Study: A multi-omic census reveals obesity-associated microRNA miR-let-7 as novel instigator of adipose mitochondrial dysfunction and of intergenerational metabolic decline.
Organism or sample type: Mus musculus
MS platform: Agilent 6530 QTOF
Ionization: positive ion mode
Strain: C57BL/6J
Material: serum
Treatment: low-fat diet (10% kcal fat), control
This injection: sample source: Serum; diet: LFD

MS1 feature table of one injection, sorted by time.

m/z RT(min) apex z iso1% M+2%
178.119 4.08 1.1e3 - - -
927.270 4.08 1.0e3 - - -
915.780 4.08 1.0e3 - - -
606.531 4.08 7.8e2 - - -
912.298 4.08 7.6e2 - - -
175.120 4.08 7.4e2 - - -
158.094 4.09 1.7e3 - - -
478.275 4.09 1.5e3 - - -
605.867 4.09 1.3e3 3 115 -
145.046 4.09 1.1e3 - - -
533.175 4.09 3.8e3 1 24 -
512.247 4.09 3.8e3 - - -
372.187 4.09 7.6e2 - - -
539.185 4.10 3.9e3 1 24 -
952.486 4.10 3.0e3 1 54 -
133.087 4.10 1.7e3 - - -
89.060 4.10 1.5e3 - - -
230.101 4.10 1.5e3 - - -
177.113 4.10 1.4e3 - - -
854.293 4.10 8.6e2 - - -
555.161 4.10 7.6e2 - - -
853.807 4.10 7.2e2 - - -
222.100 4.10 2.4e3 - - -
244.082 4.10 2.3e3 - - -
451.218 4.10 1.3e3 - - -
244.154 4.11 1.3e3 - - -
129.058 4.11 1.2e3 - - -
666.309 4.11 1.1e3 - - -
161.064 4.11 9.6e2 - - -
472.273 4.11 8.7e2 - - -
142.960 4.11 7.4e2 - - -
218.079 4.11 3.8e3 - - -
140.068 4.11 2.2e3 - - -
150.090 4.11 1.3e3 - - -
190.051 4.12 2.9e3 - - -
420.232 4.12 2.4e3 2 45 -
514.284 4.12 1.3e3 - - -
172.097 4.12 9.0e2 - - -
172.959 4.12 1.1e3 - - -
195.123 4.12 9.4e2 - - -
621.782 4.12 7.5e2 - - -
230.106 4.13 8.8e2 - - -
96.961 4.13 6.9e2 - - -
114.066 4.14 2.5e3 - - -
509.196 4.14 2.0e3 - - -
103.040 4.14 1.7e3 - - -
659.245 4.14 1.7e3 - - -
179.991 4.14 1.5e3 - - -
357.091 4.14 1.2e3 - - -
98.982 4.14 9.3e2 - - -
168.054 4.14 8.1e2 - - -
342.208 4.14 7.9e2 - - -
267.144 4.14 3.3e3 - - -
408.220 4.14 2.3e3 - - -
178.122 4.14 1.2e3 - - -
151.035 4.14 7.9e2 - - -
465.191 4.15 1.8e3 - - -
559.489 4.15 1.8e3 - - -
240.146 4.15 8.3e2 - - -
559.287 4.15 1.9e3 - - -
460.239 4.15 1.8e3 - - -
122.964 4.15 1.7e3 - - -
127.040 4.15 1.5e3 - - -
167.012 4.15 1.3e3 - - -
698.863 4.15 1.1e3 2 71 -
100.155 4.15 9.7e2 - - -
466.413 4.15 9.0e2 - - -
109.076 4.15 8.8e2 - - -
159.089 4.15 7.7e2 - - -
388.217 4.15 6.9e2 - - -
139.964 4.15 6.9e2 - - -
434.198 4.16 3.0e3 1 33 -
412.217 4.16 2.3e3 1 20 -
699.108 4.16 1.2e3 - - -
559.496 4.16 1.1e3 - - -
559.701 4.16 9.1e2 - - -
206.152 4.16 8.3e2 - - -
487.180 4.16 7.9e2 - - -
229.106 4.16 3.3e3 - - -
429.244 4.16 1.7e3 - - -
83.051 4.16 1.3e3 - - -
113.058 4.16 1.2e3 - - -
136.053 4.16 1.2e3 - - -
559.093 4.16 1.0e3 - - -
130.044 4.16 8.0e2 - - -
195.120 4.16 7.6e2 - - -
245.184 4.16 7.0e2 - - -
583.211 4.17 4.1e3 1 24 -
577.202 4.17 4.1e3 1 25 19
249.157 4.17 1.6e3 - - -
466.248 4.17 1.5e3 - - -
166.086 4.17 1.2e3 - - -
144.985 4.17 9.2e2 - - -
68.993 4.17 7.4e2 - - -
466.576 4.17 7.3e2 - - -
276.127 4.17 2.3e3 - - -
310.981 4.17 1.7e3 - - -
333.118 4.17 1.6e3 - - -
145.047 4.18 1.1e3 - - -
404.242 4.18 9.7e2 - - -
